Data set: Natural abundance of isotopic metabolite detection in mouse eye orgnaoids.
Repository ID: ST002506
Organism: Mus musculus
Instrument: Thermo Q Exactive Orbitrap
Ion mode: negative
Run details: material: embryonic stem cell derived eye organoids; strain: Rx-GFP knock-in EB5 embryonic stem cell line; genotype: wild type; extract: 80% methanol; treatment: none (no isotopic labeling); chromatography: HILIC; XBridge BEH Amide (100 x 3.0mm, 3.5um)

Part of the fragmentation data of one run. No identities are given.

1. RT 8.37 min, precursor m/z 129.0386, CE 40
56.926 ... 14 / 71.962 ... 19 / 111.046 ... 19 / 129.039 ... 1000

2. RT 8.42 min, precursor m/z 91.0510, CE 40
62.850 ... 13 / 66.309 ... 15 / 91.051 ... 1000

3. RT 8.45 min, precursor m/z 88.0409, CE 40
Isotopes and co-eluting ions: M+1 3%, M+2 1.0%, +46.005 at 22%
58.229 ... 13 / 62.368 ... 18 / 68.120 ... 14 / 71.286 ... 16 / 88.041 ... 1000

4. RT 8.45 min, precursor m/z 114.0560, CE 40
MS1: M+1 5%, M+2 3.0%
68.051 ... 15 / 114.056 ... 1000

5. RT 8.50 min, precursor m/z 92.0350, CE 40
62.382 ... 11 / 71.679 ... 12 / 74.024 ... 29 / 92.035 ... 1000

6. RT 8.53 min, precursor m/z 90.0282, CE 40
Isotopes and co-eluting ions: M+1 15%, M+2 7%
54.369 ... 20 / 64.742 ... 23 / 68.139 ... 25 / 72.604 ... 26 / 90.028 ... 1000

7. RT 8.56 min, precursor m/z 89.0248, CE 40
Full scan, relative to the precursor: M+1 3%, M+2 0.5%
78.801 ... 23 / 87.009 ... 37 / 89.025 ... 1000

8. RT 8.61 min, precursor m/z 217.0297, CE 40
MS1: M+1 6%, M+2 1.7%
54.332 ... 301 / 59.014 ... 1000 / 63.861 ... 341 / 69.679 ... 331 / 72.321 ... 375 /
73.048 ... 308 / 137.432 ... 366

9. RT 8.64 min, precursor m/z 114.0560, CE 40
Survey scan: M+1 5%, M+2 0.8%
110.130 ... 10 / 114.056 ... 1000

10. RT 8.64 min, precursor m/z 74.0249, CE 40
56.035 ... 10 / 74.025 ... 1000

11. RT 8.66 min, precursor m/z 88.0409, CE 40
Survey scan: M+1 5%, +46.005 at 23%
56.086 ... 11 / 61.004 ... 11 / 71.014 ... 17 / 88.041 ... 1000

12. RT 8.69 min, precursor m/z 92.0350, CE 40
76.959 ... 20 / 79.908 ... 20 / 84.975 ... 21 / 92.035 ... 1000
